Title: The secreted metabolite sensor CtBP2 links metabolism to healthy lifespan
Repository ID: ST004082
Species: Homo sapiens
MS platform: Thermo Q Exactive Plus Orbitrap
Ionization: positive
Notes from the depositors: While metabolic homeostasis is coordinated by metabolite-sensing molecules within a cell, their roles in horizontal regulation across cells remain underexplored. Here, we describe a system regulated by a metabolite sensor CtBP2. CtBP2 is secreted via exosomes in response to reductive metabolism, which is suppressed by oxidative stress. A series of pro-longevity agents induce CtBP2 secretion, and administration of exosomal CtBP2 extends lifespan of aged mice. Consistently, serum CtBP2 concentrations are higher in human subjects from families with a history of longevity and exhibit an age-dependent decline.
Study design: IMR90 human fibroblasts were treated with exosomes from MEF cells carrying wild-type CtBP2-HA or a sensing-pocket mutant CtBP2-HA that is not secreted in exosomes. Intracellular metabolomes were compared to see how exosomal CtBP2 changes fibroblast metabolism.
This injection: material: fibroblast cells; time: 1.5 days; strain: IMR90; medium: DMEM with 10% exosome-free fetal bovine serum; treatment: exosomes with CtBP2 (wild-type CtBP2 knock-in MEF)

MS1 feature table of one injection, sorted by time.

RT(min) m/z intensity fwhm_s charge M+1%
8.53 304.175 2.0e4 5 - -
8.53 247.092 1.6e4 4 - -
8.53 330.190 1.6e4 5 - -
8.53 71.068 1.6e4 2 - -
8.53 274.165 1.5e4 3 - -
8.53 284.121 1.3e4 3 - -
8.53 102.091 1.2e4 6 - -
8.53 106.050 1.2e4 4 - -
8.54 150.969 8.0e4 6 - -
8.54 320.206 2.3e4 5 - -
8.54 194.117 1.5e4 5 - -
8.54 163.976 1.3e4 4 - -
8.55 738.094 2.8e4 3 - -
8.55 262.103 2.6e4 3 - -
8.55 149.002 1.7e4 5 - -
8.55 290.159 1.3e4 5 - -
8.56 247.128 5.3e4 3 1 9
8.56 149.056 4.1e4 3 - -
8.56 132.065 2.8e4 3 - -
8.56 224.128 2.2e4 6 - -
8.56 181.987 1.9e4 3 - -
8.56 391.283 1.6e4 4 1 32
8.56 318.129 1.6e4 4 - -
8.56 158.117 1.5e4 6 - -
8.56 168.979 1.2e4 2 - -
8.56 346.128 9.3e4 3 1 13
8.56 361.128 8.3e4 3 1 15
8.56 182.081 5.5e4 2 - -
8.56 271.564 4.0e4 2 - -
8.56 295.165 3.5e4 5 - -
8.56 216.056 3.5e4 3 - -
8.56 290.134 2.3e4 3 - -
8.56 167.013 2.1e4 3 - -
8.56 318.299 2.1e4 2 - -
8.56 216.059 1.6e4 3 - -
8.56 205.143 1.5e4 3 - -
8.57 429.111 1.3e5 3 1 15
8.57 131.053 9.0e4 2 - -
8.57 310.139 4.5e4 2 - -
8.57 156.011 2.8e4 4 - -
8.58 500.695 2.9e4 2 - -
8.58 302.207 2.1e4 2 - -
8.59 131.034 1.0e5 2 - -
8.59 206.094 5.7e4 4 - -
8.59 146.060 5.6e4 2 - -
8.59 453.160 4.5e4 2 - -
8.59 151.462 2.6e4 5 - -
8.60 296.110 1.4e5 4 - -
8.60 263.087 1.2e5 4 - -
8.60 410.140 8.7e4 3 - -
8.60 409.186 7.6e4 3 - -
8.60 390.247 7.6e4 3 - -
8.60 589.219 6.3e4 4 - -
8.60 147.715 5.3e4 5 - -
8.60 131.047 3.5e4 5 - -
8.60 144.771 2.8e4 4 - -
8.60 313.106 2.8e4 6 - -
8.60 147.809 2.6e4 4 - -
8.60 643.138 1.8e4 4 - -
8.60 74.023 1.5e4 4 - -
8.61 809.798 1.4e5 2 2 84
8.61 85.028 8.0e4 5 - -
8.61 691.263 5.3e4 3 - -
8.61 103.062 4.6e4 2 - -
8.61 770.083 4.1e4 6 - -
8.61 148.311 3.6e4 5 - -
8.61 883.825 2.1e4 3 - -
8.61 67.563 2.1e4 7 - -
8.61 336.164 1.8e4 6 - -
8.61 311.123 1.6e4 5 - -
8.62 96.935 3.0e4 3 - -
8.62 75.031 2.2e4 5 - -
8.62 322.149 1.3e4 5 - -
8.62 764.789 3.4e4 5 - -
8.62 362.180 1.6e4 5 - -
8.63 294.129 4.8e4 4 - -
8.63 352.196 2.5e4 5 - -
8.63 67.562 2.0e4 5 - -
8.64 209.059 1.4e5 4 - -
8.64 144.078 1.3e5 5 - -
8.64 104.071 2.6e4 2 - -
8.65 148.040 1.3e5 3 - -
8.65 103.054 4.0e4 3 - -
8.66 737.091 3.9e4 4 - -
8.66 74.023 2.0e4 4 - -
8.66 134.081 2.0e4 6 - -
8.67 166.109 2.6e4 5 - -
8.67 529.205 1.9e4 3 - -
8.67 624.033 1.8e4 7 - -
8.67 247.985 1.6e4 3 - -
8.67 349.032 1.6e4 7 - -
8.68 114.055 4.0e4 4 - -
8.68 87.080 3.8e4 13 - -
8.68 161.360 3.0e4 3 - -
8.68 91.054 2.8e4 3 - -
8.69 370.221 2.9e4 5 - -
8.69 583.245 2.6e4 4 - -
8.69 77.038 2.4e4 2 - -
8.69 340.174 1.9e4 5 - -
8.69 787.106 1.1e5 5 1 30
8.69 370.175 4.0e4 4 - -
8.69 166.316 3.1e4 5 - -
8.69 159.076 2.7e4 4 - -
8.69 354.190 2.3e4 5 - -
8.69 142.068 2.0e4 4 - -
8.69 556.362 1.8e4 5 - -
8.70 131.049 1.2e5 4 - -
8.70 168.102 2.4e4 4 - -
8.70 136.112 1.7e4 5 - -
8.70 300.180 1.6e4 3 - -
8.70 165.676 1.5e4 4 - -
8.70 93.070 1.4e4 3 - -
8.70 152.107 1.3e4 2 - -
8.70 166.499 1.3e4 4 - -
8.70 568.311 1.2e4 4 - -
8.71 107.049 9.1e4 5 1 7
8.71 149.060 8.2e4 5 - -
8.71 281.149 4.9e4 5 - -
8.71 165.078 2.1e4 4 - -
8.71 204.042 2.0e4 3 - -
8.71 165.856 1.8e4 5 - -
8.71 324.180 1.6e4 4 - -
8.71 366.190 1.5e4 4 - -
8.71 119.019 1.5e4 2 - -
8.71 380.206 1.4e4 6 - -
8.72 171.022 5.1e4 4 - -
8.72 161.361 5.0e4 3 - -
8.72 104.061 2.5e4 4 - -
8.72 133.061 2.2e4 2 - -
8.72 121.078 1.4e4 4 - -
8.73 166.061 9.7e4 4 1 9
8.73 167.092 5.8e4 3 - -
8.73 166.110 5.6e4 5 - -
8.73 132.958 4.3e4 6 - -
8.73 430.243 4.2e4 6 1 23
8.73 168.048 1.3e4 3 - -
8.74 83.085 1.3e4 11 - -
8.75 221.059 1.9e4 3 - -
8.76 304.113 3.7e4 6 1 12
8.76 263.146 2.5e4 6 1 10
8.76 659.984 2.2e4 6 - -
8.76 90.055 1.4e4 11 - -
8.76 297.122 1.4e4 6 - -
8.76 667.086 1.3e4 7 - -
8.76 115.075 1.3e4 12 - -
8.77 130.050 1.1e5 6 - -
8.77 335.593 6.5e4 5 2 27
8.77 333.176 2.4e4 4 1 18
8.77 122.096 1.8e4 534 - -
8.78 133.080 4.2e4 11 - -
8.78 69.113 2.7e4 8 - -
8.78 224.128 2.4e4 8 - -
8.78 320.108 2.4e4 6 1 17
8.78 197.128 1.7e4 4 - -
8.79 359.192 1.8e4 5 - -
8.80 249.071 4.4e4 5 1 9
8.81 181.987 2.5e4 11 - -
8.82 274.201 1.0e5 5 1 15
8.82 69.113 3.1e4 4 - -
8.82 137.029 1.2e4 9 - -
8.82 168.979 2.9e4 6 - -
8.82 416.227 1.6e4 4 1 22
8.84 249.155 1.4e5 4 1 11
8.84 239.069 1.5e4 10 - -
8.85 342.601 1.3e4 5 - -
8.86 120.090 4.0e4 4 - -
8.86 156.042 2.0e4 4 - -
8.86 273.121 1.7e4 3 - -
8.87 140.068 3.2e4 5 - -
8.87 375.150 2.3e4 5 1 20
8.87 111.011 1.4e4 10 - -
8.88 352.243 1.5e5 2 1 14
8.88 165.053 4.7e4 4 - -
8.88 257.147 2.7e4 3 1 16
8.88 198.148 1.7e4 4 1 13
8.88 469.322 1.7e4 2 - -
8.88 355.609 2.1e4 5 2 29
8.89 147.044 2.9e4 2 - -
8.89 91.054 1.7e4 3 - -
8.89 304.150 1.2e4 4 - -
8.90 123.044 1.4e5 2 - -
8.90 337.603 2.8e4 4 2 31
8.90 419.384 2.7e4 5 1 30
8.90 107.049 1.4e4 2 - -
8.90 591.243 1.4e4 4 2 67
8.91 361.182 2.8e4 5 1 23
8.91 176.661 1.8e4 3 - -
8.91 573.724 1.8e4 6 - -
8.91 311.123 1.5e4 5 - -
8.93 147.044 1.2e5 3 1 12
8.93 182.345 2.5e4 4 - -
8.93 120.056 1.8e4 3 - -
8.93 122.027 1.7e4 4 - -
8.93 152.107 1.6e4 5 - -
8.94 119.049 1.4e5 3 1 8
8.94 91.054 9.8e4 4 - -
8.94 95.049 5.8e4 4 - -
8.94 329.133 4.6e4 6 1 10
8.94 187.753 4.5e4 3 - -
8.94 176.662 4.4e4 4 - -
